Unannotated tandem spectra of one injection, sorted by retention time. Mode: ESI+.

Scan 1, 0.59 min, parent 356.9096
{90.977, 999} {220.935, 734} {288.922, 341}

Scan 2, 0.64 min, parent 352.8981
{80.948, 88} {90.055, 120} {112.896, 127} {114.893, 133}
{132.077, 999} {164.930, 258} {169.986, 44} {171.982, 43}
{174.896, 46} {177.025, 45} {177.061, 53} {180.004, 89}
{180.904, 478} {191.077, 164} {196.878, 200} {198.877, 55}
{233.087, 79} {238.863, 63}

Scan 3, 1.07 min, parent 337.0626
{231.056, 55} {289.062, 290} {317.056, 999} {318.060, 158}
{337.062, 101}

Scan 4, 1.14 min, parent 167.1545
{84.960, 999} {102.970, 245} {105.963, 45} {120.981, 140}
{125.987, 61} {143.997, 99} {167.155, 144}

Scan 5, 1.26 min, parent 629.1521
{160.061, 104} {204.025, 58} {293.098, 82} {315.080, 267}
{337.063, 999} {338.066, 150} {442.054, 41}

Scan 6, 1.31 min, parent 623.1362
{78.905, 41} {91.890, 59} {98.027, 50} {164.023, 63}
{166.082, 52} {225.055, 130} {243.065, 229} {243.123, 49}
{269.045, 133} {287.055, 487} {305.067, 129} {331.045, 999}
{332.049, 193} {349.056, 82} {389.343, 48} {545.742, 54}

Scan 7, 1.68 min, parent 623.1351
{225.055, 123} {243.065, 205} {261.076, 47} {269.045, 80}
{287.055, 455} {288.058, 53} {305.066, 164} {331.045, 999}
{332.048, 157} {349.056, 67}

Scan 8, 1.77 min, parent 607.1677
{132.066, 59} {160.061, 139} {182.043, 49} {293.099, 108}
{315.067, 508} {315.081, 999} {316.068, 147} {316.086, 72}
{317.065, 49}

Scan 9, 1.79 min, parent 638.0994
{132.066, 341} {160.061, 999} {161.064, 59} {293.098, 696}
{294.102, 77} {347.018, 57}

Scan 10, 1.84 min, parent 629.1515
{160.061, 80} {204.025, 53} {293.098, 62} {315.080, 151}
{337.062, 999} {338.066, 124}

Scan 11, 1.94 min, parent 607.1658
{160.061, 133} {293.099, 112} {315.067, 525} {315.081, 999}
{316.070, 157} {316.085, 141} {450.452, 48} {503.843, 41}
{512.104, 54} {587.207, 45}

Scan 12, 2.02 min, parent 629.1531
{160.061, 110} {204.025, 60} {293.099, 56} {315.080, 205}
{337.063, 999} {338.066, 139}

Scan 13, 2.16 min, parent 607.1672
{160.061, 133} {185.899, 42} {293.098, 148} {315.067, 368}
{315.081, 999} {316.070, 119} {316.086, 76} {465.246, 43}
{540.229, 44} {560.962, 42}

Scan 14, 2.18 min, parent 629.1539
{160.061, 102} {204.025, 94} {279.057, 47} {293.098, 67}
{315.080, 203} {337.062, 999} {338.066, 112}

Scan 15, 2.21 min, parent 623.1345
{225.055, 118} {243.066, 139} {261.076, 47} {269.044, 98}
{287.055, 309} {305.066, 95} {331.045, 999} {332.049, 78}
{349.057, 78} {517.405, 41}

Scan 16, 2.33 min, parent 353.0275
{78.882, 45} {96.957, 155} {102.961, 49} {167.995, 64}
{186.005, 77} {197.077, 63} {215.087, 83} {215.875, 49}
{251.009, 65} {265.047, 106} {266.724, 48} {267.047, 107}
{309.037, 115} {310.041, 84} {311.036, 126} {317.056, 398}
{337.015, 77} {353.027, 999}

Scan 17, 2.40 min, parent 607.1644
{160.061, 127} {223.044, 59} {223.083, 51} {265.881, 53}
{289.089, 51} {292.135, 63} {293.098, 59} {315.067, 427}
{315.083, 999} {316.068, 149} {316.084, 111} {362.174, 48}
{388.977, 52} {446.136, 46} {537.857, 55} {551.304, 51}
{577.795, 60}

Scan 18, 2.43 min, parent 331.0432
{56.965, 232} {125.108, 111} {164.023, 124} {181.065, 88}
{199.076, 244} {201.055, 94} {217.086, 122} {225.055, 516}
{243.066, 642} {244.069, 62} {261.076, 169} {266.082, 75}
{269.045, 354} {287.055, 999} {288.059, 126} {305.066, 406}
{310.071, 74} {331.048, 345}

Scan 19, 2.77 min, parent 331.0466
{56.965, 271} {125.108, 100} {142.018, 77} {148.004, 148}
{164.023, 89} {181.065, 116} {199.076, 204} {217.086, 82}
{225.055, 596} {231.065, 79} {243.065, 642} {261.076, 150}
{266.082, 95} {269.045, 385} {287.055, 999} {288.059, 111}
{305.066, 340} {331.048, 360}

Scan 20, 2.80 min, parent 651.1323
{82.885, 53} {210.971, 45} {315.080, 999} {316.085, 122}
{359.045, 235} {373.120, 44} {608.131, 44}

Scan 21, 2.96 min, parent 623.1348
{83.896, 56} {131.029, 67} {136.100, 61} {219.893, 64}
{225.055, 136} {243.065, 207} {256.872, 57} {269.045, 103}
{287.055, 364} {305.066, 94} {331.045, 999} {332.049, 147}
{342.921, 67} {349.057, 93} {392.771, 61} {424.238, 64}
{456.761, 66} {603.740, 72}

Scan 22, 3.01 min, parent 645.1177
{72.976, 78} {85.067, 77} {85.113, 76} {113.061, 81}
{165.791, 81} {193.916, 85} {315.080, 181} {353.026, 999}
{354.031, 223} {363.921, 82} {383.785, 81} {399.436, 81}
{560.594, 88} {573.668, 74} {601.521, 91} {612.203, 77}
{639.534, 89}

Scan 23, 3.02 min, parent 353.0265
{91.891, 183} {96.957, 180} {134.998, 111} {160.136, 70}
{160.796, 71} {162.055, 167} {183.989, 136} {247.057, 83}
{251.009, 169} {254.983, 69} {265.048, 203} {309.037, 214}
{311.036, 80} {317.057, 353} {322.040, 73} {327.048, 91}
{337.160, 74} {353.026, 999}

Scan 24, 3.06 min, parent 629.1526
{279.057, 42} {315.080, 184} {337.063, 999} {338.066, 106}

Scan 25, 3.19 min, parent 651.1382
{315.080, 999} {316.084, 113} {359.046, 295}

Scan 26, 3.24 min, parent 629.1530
{204.025, 76} {315.081, 170} {337.063, 999} {338.066, 125}

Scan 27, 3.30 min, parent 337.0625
{132.004, 122} {138.053, 89} {146.019, 28} {160.035, 32}
{162.055, 31} {175.046, 82} {178.009, 33} {203.077, 112}
{204.025, 283} {217.056, 66} {221.088, 47} {233.052, 57}
{247.066, 69} {265.065, 40} {279.057, 197} {289.062, 32}
{317.056, 101} {337.063, 999}

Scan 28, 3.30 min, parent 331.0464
{56.965, 282} {125.108, 112} {144.034, 85} {164.023, 81}
{173.060, 68} {181.065, 111} {199.076, 269} {217.086, 110}
{225.055, 553} {231.066, 92} {243.066, 587} {245.045, 73}
{261.076, 140} {266.082, 115} {269.045, 335} {287.055, 999}
{288.058, 70} {305.066, 380}

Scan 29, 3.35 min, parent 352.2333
{91.940, 342} {96.958, 892} {97.065, 739} {101.060, 401}
{102.859, 328} {125.097, 723} {163.869, 324} {167.993, 420}
{183.990, 399} {214.956, 393} {239.068, 418} {256.972, 329}
{265.048, 436} {309.037, 972} {311.036, 387} {317.057, 999}
{321.255, 371} {337.396, 357}

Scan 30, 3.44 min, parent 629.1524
{204.025, 41} {279.057, 50} {315.080, 190} {337.062, 999}
{338.066, 111}

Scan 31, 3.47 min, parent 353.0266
{70.903, 73} {91.890, 155} {91.893, 108} {96.957, 244}
{111.991, 66} {123.982, 86} {134.998, 111} {167.106, 71}
{167.994, 69} {186.005, 144} {251.009, 183} {265.048, 207}
{267.027, 91} {282.038, 82} {309.037, 170} {317.057, 116}
{324.117, 67} {353.026, 999}

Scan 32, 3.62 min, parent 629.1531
{203.078, 44} {204.025, 60} {279.058, 44} {315.080, 190}
{337.062, 999} {338.065, 123}

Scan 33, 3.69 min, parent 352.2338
{75.901, 285} {96.957, 867} {101.060, 335} {112.024, 283}
{134.911, 294} {134.998, 322} {153.152, 303} {155.057, 324}
{165.836, 322} {178.162, 307} {183.990, 682} {186.006, 718}
{193.087, 483} {239.092, 562} {251.009, 484} {265.048, 587}
{309.037, 999} {317.056, 413}

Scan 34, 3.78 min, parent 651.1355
{89.060, 59} {269.049, 63} {315.080, 999} {316.083, 115}
{359.045, 288}

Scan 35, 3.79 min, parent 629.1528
{204.024, 84} {279.056, 46} {315.080, 176} {337.062, 999}
{338.066, 129}

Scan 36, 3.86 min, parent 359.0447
{50.001, 36} {62.982, 58} {69.964, 45} {117.090, 46}
{132.004, 50} {134.019, 59} {154.181, 42} {169.086, 58}
{199.991, 128} {204.025, 100} {226.007, 62} {269.049, 606}
{275.842, 46} {287.060, 161} {301.039, 108} {339.038, 102}
{343.257, 48} {359.045, 999}

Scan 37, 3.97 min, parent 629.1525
{279.057, 45} {315.080, 163} {337.062, 999} {338.066, 127}

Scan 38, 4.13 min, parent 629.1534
{247.067, 46} {279.057, 51} {315.080, 153} {337.063, 999}
{338.066, 132}

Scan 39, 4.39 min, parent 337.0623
{62.982, 22} {132.004, 123} {138.053, 59} {146.019, 50}
{160.035, 20} {164.030, 20} {175.046, 68} {178.009, 36}
{203.077, 116} {204.025, 230} {217.056, 59} {221.051, 26}
{221.088, 49} {233.052, 46} {247.067, 58} {279.057, 128}
{317.056, 35} {337.063, 999}

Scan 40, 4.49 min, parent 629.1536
{91.891, 141} {138.053, 41} {199.000, 48} {203.077, 47}
{204.025, 43} {235.997, 43} {315.080, 179} {337.062, 999}
{338.065, 149} {341.225, 43} {419.318, 49} {464.297, 45}
{623.597, 43}

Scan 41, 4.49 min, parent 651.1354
{67.947, 42} {91.890, 53} {101.071, 47} {221.758, 52}
{231.891, 49} {241.201, 50} {251.108, 51} {264.329, 56}
{315.080, 999} {316.083, 152} {359.045, 346} {398.839, 60}
{414.169, 63} {593.739, 64}

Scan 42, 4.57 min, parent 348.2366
{56.986, 60} {77.885, 81} {82.945, 105} {97.065, 193}
{110.867, 89} {112.100, 145} {233.043, 113} {295.227, 195}
{348.234, 999}

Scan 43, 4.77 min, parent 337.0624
{80.948, 34} {132.004, 118} {138.053, 59} {146.019, 50}
{160.035, 24} {175.046, 67} {178.009, 49} {203.078, 67}
{204.025, 224} {209.079, 30} {217.056, 44} {221.088, 59}
{233.051, 51} {235.067, 24} {247.067, 68} {265.065, 21}
{279.057, 173} {337.062, 999}

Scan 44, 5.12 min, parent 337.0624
{62.982, 38} {80.948, 49} {132.004, 96} {138.053, 60}
{175.046, 87} {178.009, 66} {203.077, 186} {204.025, 305}
{217.056, 82} {228.930, 33} {229.940, 33} {233.051, 45}
{247.066, 46} {248.158, 32} {259.929, 36} {265.064, 35}
{279.056, 176} {337.062, 999}

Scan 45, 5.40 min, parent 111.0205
{70.065, 240} {77.999, 41} {87.004, 999} {88.004, 310}
{88.023, 45} {89.002, 153} {90.948, 47} {96.009, 207}
{97.010, 371} {98.007, 149} {105.003, 74} {106.015, 44}

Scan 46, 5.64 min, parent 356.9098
{69.897, 41} {80.948, 61} {88.022, 149} {90.977, 999}
{97.068, 42} {116.037, 49} {158.821, 45} {220.935, 610}
{223.090, 43} {230.848, 45} {288.922, 223}

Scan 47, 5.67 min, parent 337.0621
{80.948, 153} {106.856, 57} {128.954, 49} {132.004, 101}
{138.053, 78} {149.130, 64} {193.922, 57} {203.076, 74}
{204.025, 136} {214.769, 56} {217.056, 52} {221.087, 60}
{247.066, 66} {261.047, 68} {279.057, 101} {337.062, 999}

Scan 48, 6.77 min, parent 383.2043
{64.978, 47} {90.977, 239} {97.030, 60} {175.045, 65}
{178.957, 58} {202.107, 71} {279.838, 61} {283.863, 60}
{293.755, 65} {302.022, 67} {383.204, 999}

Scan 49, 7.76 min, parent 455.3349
{51.934, 47} {63.933, 48} {89.060, 70} {91.890, 150}
{100.092, 63} {209.782, 70} {219.118, 58} {294.030, 67}
{327.732, 72} {451.437, 65} {455.335, 999}

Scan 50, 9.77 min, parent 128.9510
{77.999, 62} {86.007, 65} {87.004, 999} {88.953, 48}
{96.009, 158} {98.014, 56} {110.020, 80} {112.967, 61}
{113.964, 481}

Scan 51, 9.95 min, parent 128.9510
{77.999, 70} {86.007, 58} {87.004, 999} {88.953, 51}
{96.009, 163} {97.008, 42} {110.020, 46} {113.964, 474}

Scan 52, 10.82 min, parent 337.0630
{76.911, 46} {112.019, 57} {132.004, 86} {138.053, 80}
{178.009, 56} {197.077, 76} {203.077, 169} {204.017, 50}
{204.025, 315} {215.088, 97} {233.051, 114} {258.932, 58}
{265.065, 80} {267.046, 106} {279.057, 119} {282.993, 56}
{317.058, 56} {337.063, 999}

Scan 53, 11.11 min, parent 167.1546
{84.960, 999} {102.970, 228} {109.065, 54} {120.981, 124}
{125.987, 66} {143.997, 96} {167.155, 275}

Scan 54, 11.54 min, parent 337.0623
{80.948, 65} {116.864, 71} {132.003, 83} {158.884, 65}
{203.077, 86} {204.025, 252} {215.087, 144} {233.052, 78}
{267.046, 84} {277.118, 62} {279.056, 145} {337.062, 999}

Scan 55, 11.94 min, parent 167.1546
{84.960, 999} {102.970, 225} {120.981, 127} {125.987, 64}
{143.997, 113} {167.154, 179}

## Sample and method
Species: Rattus norvegicus
Acquired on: Q Exactive
Sex: male
Study: Nicotine Feeding Response Metabolomics
Tags: nicotine, untargetted metabolomics
